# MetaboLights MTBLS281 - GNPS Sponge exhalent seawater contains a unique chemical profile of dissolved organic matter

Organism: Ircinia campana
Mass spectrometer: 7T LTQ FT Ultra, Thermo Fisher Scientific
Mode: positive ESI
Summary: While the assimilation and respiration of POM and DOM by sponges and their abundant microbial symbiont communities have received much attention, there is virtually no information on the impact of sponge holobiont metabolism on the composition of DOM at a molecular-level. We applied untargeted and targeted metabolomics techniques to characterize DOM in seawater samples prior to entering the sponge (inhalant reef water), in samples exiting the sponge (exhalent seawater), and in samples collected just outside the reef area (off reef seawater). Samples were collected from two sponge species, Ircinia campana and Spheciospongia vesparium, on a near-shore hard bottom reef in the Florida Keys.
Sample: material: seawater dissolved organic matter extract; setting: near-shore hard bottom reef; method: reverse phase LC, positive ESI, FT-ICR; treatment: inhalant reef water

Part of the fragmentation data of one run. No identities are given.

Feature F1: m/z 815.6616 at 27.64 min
strong (>30%): 479.3363 757.5109 773.5040
medium (5-30%): 426.4444 461.4009 614.0505 625.1600 768.9245 782.9018 797.6201

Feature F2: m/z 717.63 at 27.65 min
strong (>30%): 361.1906 362.7765 471.3579 673.3055 682.4562 689.0715 699.1154 699.7128 700.3893
medium (5-30%): 332.3114

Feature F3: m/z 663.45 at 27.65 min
strong (>30%): 551.2659 607.2682
medium (5-30%): 495.2538 620.3790 645.2308 646.2189
weak (<5%): 503.3413 517.2987 619.4158 633.0806

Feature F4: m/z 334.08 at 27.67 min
strong (>30%): 315.2720 316.1708
medium (5-30%): 272.1380 274.1911 288.1200 289.1551 290.1302 305.2137 306.2223 317.2456

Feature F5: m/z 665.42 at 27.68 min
strong (>30%): 409.1624 477.3445 491.3546 505.4792 608.3770 647.3660
medium (5-30%): 552.1407 609.3225 646.3918 648.2916

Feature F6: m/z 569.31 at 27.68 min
strong (>30%): 525.3364 551.2653 552.2037
medium (5-30%): 437.3865 507.3154 509.5023 523.1190 523.9817 533.3059 550.0952

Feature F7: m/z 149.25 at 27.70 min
strong (>30%): 108.0099 120.9511
medium (5-30%): 107.0389 123.1117 131.0042 131.9555 134.1560 134.9688
weak (<5%): 66.0398

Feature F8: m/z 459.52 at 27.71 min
strong (>30%): 415.1368 441.2260 442.2365
medium (5-30%): 387.2268 400.1646 413.1721 414.0740 416.1606 431.0780 432.2870

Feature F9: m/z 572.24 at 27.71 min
strong (>30%): 527.3326 528.4553 553.2489 554.2784 555.2513
medium (5-30%): 406.3183 511.1757 525.3940 536.1417 543.3262

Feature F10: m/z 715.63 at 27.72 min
strong (>30%): 595.3336 657.4662 671.3121 697.4106 698.2930
medium (5-30%): 288.2092 626.7435 627.5780 652.0139 696.6543

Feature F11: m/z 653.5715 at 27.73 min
strong (>30%): 383.2735 609.2710 635.2153 636.4658
medium (5-30%): 389.3799 564.8804 593.6100 595.4012 607.2991 610.3900

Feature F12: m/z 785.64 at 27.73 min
strong (>30%): 489.5498 683.3394 703.4277 715.3323 716.9564 727.6281 733.4548 743.4254 767.3943 768.1282

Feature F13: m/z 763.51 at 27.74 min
strong (>30%): 365.3096 509.0203 719.1131 727.2333 733.7318 745.3593 746.1553
medium (5-30%): 477.4871 577.8809 604.9299

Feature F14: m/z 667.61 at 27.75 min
strong (>30%): 507.5643 605.3035 621.1782 623.4068 624.3258 630.9882 649.2775 650.2665
medium (5-30%): 338.8611 345.2384

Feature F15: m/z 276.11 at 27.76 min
strong (>30%): 258.1309
medium (5-30%): 216.0069 218.1728 230.0820 231.1320 232.0640 234.1184 248.2410 257.1880 259.2239

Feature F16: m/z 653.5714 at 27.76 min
strong (>30%): 653.5632
medium (5-30%): 383.3877 384.1330 569.2838 610.1317 611.2960 612.3534 627.3636 636.3826 637.3109

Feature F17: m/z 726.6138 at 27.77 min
strong (>30%): 430.9438 432.1987 684.1305 690.4972 708.4494 709.2066
medium (5-30%): 445.3210 543.5179 680.8976 682.3502

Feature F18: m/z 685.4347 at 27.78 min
strong (>30%): 627.3531 639.4418 667.1943 668.3138
medium (5-30%): 352.2904 535.0037 609.3979 641.4904 642.1812 655.2679

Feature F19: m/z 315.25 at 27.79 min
strong (>30%): 241.0452 297.0597
medium (5-30%): 185.0021 256.1335 259.1726 270.2066 271.1275 272.0385 273.1502 298.0989

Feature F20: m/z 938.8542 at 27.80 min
strong (>30%): 417.2417 480.3029 517.3413 590.8563 625.6025 685.4683 751.6674 857.4509 902.4527 920.2131

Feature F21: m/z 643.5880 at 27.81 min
strong (>30%): 585.2385 599.3060 607.2543 615.2349 625.2508 626.1290
medium (5-30%): 387.3837 471.3406 583.3566 597.1545

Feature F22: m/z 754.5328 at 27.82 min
strong (>30%): 695.2585
medium (5-30%): 407.4120 549.5862 571.3279 709.5397 722.3857 736.4633 737.2794
weak (<5%): 372.0340 509.9702

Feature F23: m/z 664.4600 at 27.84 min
strong (>30%): 552.2798 607.2822 608.3031
medium (5-30%): 551.1126 606.7697 620.4072 621.3113 646.1978 647.3472 664.4695

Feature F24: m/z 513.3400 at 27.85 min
strong (>30%): 467.2137 469.1596 477.1815 495.1303 496.3017
medium (5-30%): 360.2915 441.1563 451.0501 452.2759 453.2564

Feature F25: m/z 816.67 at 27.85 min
strong (>30%): 758.3298 774.5963 797.9357 798.6673
medium (5-30%): 449.2047 522.1519 570.4526 674.1825 756.3510 772.8675

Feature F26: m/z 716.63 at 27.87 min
strong (>30%): 672.2289 673.1817 698.0986 699.2865
medium (5-30%): 322.1755 468.2035 544.3099 580.2154 668.2635 670.3267

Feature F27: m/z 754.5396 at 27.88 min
strong (>30%): 695.3708 695.9899 696.5424 737.2181
medium (5-30%): 549.2443 572.2788 670.2729 680.0088 738.2617 746.1603

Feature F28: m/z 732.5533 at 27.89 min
strong (>30%): 688.2480 714.2914 715.2637
medium (5-30%): 409.2304 429.3390 435.3666 476.3661 503.3483 675.8295 713.6526

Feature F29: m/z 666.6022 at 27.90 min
strong (>30%): 610.2079 623.2548 648.2244 649.2457
medium (5-30%): 547.4938 584.3752 602.4699 621.2103 625.4111 636.2902

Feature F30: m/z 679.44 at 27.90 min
strong (>30%): 423.2238 491.3522 505.3400
medium (5-30%): 211.0775 309.0880 506.1727 621.3985 660.3336 661.2606 662.3458

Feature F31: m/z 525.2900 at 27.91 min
strong (>30%): 481.1416 506.2817 507.2651 508.2327
medium (5-30%): 465.2611 479.3924 480.2336 482.2856 496.3261 497.1543

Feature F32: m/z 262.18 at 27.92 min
strong (>30%): 244.1547
medium (5-30%): 202.1113 203.0857 216.1897 218.1827 219.1409 220.0592 234.1275 245.0840 247.0767

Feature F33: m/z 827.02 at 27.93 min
strong (>30%): 316.0549 489.1502 573.9550 632.3941 706.7360 744.2366 754.4831 764.6250 780.5350 808.8288

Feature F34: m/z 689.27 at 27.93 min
strong (>30%): 644.1401 645.2796 670.4755 671.4099
medium (5-30%): 503.2799 523.3968 627.3598 629.3928 641.6224 660.2543

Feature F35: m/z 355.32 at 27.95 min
strong (>30%): 313.2029 314.2399
medium (5-30%): 295.2623 296.1898 331.0799 332.0602 337.1489
weak (<5%): 128.9872 327.2737 338.1812

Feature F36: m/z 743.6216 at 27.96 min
strong (>30%): 725.4639
medium (5-30%): 407.4010 441.1203 455.2450 496.9924 699.4033 700.4069 705.0586 724.8488 727.6003

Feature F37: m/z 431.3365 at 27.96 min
strong (>30%): 413.2015
medium (5-30%): 369.1498 372.1650 385.1243 386.2373 387.1875 388.3253 389.1877 395.1630 414.1098

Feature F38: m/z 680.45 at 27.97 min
strong (>30%): 423.2917 491.2595 505.3042
medium (5-30%): 211.0138 213.1490 424.2383 492.3423 506.3787 662.2770 680.4589

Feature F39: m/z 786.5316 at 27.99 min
strong (>30%): 663.3401
medium (5-30%): 607.2186 607.7880 683.3187 684.2443 704.2714 725.5878 742.3636 767.9042 768.5746

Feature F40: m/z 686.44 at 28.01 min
strong (>30%): 483.6553 526.4234 611.1998 639.7941 640.5717 650.2299 667.4559 668.3940 669.0397 671.5339

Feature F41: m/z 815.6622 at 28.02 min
strong (>30%): 757.3870
medium (5-30%): 505.5182 725.5969 753.4478 773.4218 775.3209 796.9742 797.5750 798.4706 799.3486

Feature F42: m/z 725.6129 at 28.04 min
strong (>30%): 431.0014 449.1746 707.2601 708.2857
medium (5-30%): 365.0737 445.1938 473.3100 663.3901 681.2729 683.0532

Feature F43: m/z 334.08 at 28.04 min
strong (>30%): 315.1240 316.1993
medium (5-30%): 272.0691 288.1084 289.0902 290.0918 291.2025 305.2312 306.1252 317.0902

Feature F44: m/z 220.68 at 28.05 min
strong (>30%): 178.0109 202.0878 202.9966 204.1095
medium (5-30%): 161.0272 162.0596 176.0529 176.9807 179.0077 192.0696

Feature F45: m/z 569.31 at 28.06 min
strong (>30%): 525.1379 550.2441 551.2380
medium (5-30%): 495.1545 507.3812 509.3083 523.0649 526.1788 541.3423 552.1825

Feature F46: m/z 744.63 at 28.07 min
strong (>30%): 726.5139 727.4141
medium (5-30%): 453.1911 471.1210 483.2959 523.3494 603.4648 640.4811 686.3358 721.9477

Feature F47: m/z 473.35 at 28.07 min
strong (>30%): 413.2830 431.2535 455.1839
medium (5-30%): 428.3662 429.2148 430.2043 437.0385 445.2278 446.1632 456.1128

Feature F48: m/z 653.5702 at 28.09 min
strong (>30%): 383.3105 401.1038 606.9636 609.0886 635.2850 636.3223
medium (5-30%): 327.1901 375.2441 389.4125 491.3378

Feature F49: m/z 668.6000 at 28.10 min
strong (>30%): 625.3008 650.2596 651.4803
medium (5-30%): 481.2400 509.4368 523.1177 585.0150 588.1656 639.4297 659.5984

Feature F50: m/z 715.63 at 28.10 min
strong (>30%): 671.0220 680.4513 697.2104 698.1672
medium (5-30%): 490.1640 501.6075 595.2867 657.4738 671.6319 672.4589

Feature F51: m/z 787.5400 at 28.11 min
strong (>30%): 664.3945 769.4947
medium (5-30%): 394.7534 396.2624 487.6702 507.1431 637.4824 728.6367 751.4768 755.4008

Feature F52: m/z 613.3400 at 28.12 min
strong (>30%): 595.2324
medium (5-30%): 335.1696 526.5276 537.3556 554.2375 567.3454 569.1443 570.2122 594.5328 596.3494

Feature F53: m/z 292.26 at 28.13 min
strong (>30%): 219.1467 274.0765
medium (5-30%): 231.9198 246.1274 247.1514 248.0320 250.1912 264.1199 265.0422 275.0892

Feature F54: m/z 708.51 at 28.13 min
strong (>30%): 663.3306
medium (5-30%): 607.3273 690.3604
weak (<5%): 326.2427 372.1385 430.3866 562.4204 646.2068 672.1757 691.3269

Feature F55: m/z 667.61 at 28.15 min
strong (>30%): 621.1415 639.4538 649.1577 650.0436
medium (5-30%): 401.1908 491.2741 609.3711 623.4117 631.2576 636.1772

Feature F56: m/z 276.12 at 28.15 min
strong (>30%): 248.0978 258.1884
medium (5-30%): 216.1181 217.1149 230.1004 231.1395 232.1111 234.1053 257.0618 259.1878

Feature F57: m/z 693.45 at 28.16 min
strong (>30%): 437.2552 505.3288
medium (5-30%): 227.1476 314.0765 648.8589 675.4404
weak (<5%): 249.1066 385.1978 613.1393 674.7573

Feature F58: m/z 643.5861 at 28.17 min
strong (>30%): 585.2322 600.2204 613.2480 625.0011 625.5728 626.3188
medium (5-30%): 428.2485 519.0605 597.2402 599.0922

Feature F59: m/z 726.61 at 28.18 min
strong (>30%): 430.9871 432.3293 708.2443 708.9935
medium (5-30%): 413.3083 445.7006 449.1263 474.3781 683.0143 684.4888

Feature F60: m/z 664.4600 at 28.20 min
strong (>30%): 552.1689 607.2806 608.3029
medium (5-30%): 551.2028
weak (<5%): 495.3207 496.3358 621.5538 634.8954 646.3011 647.3480
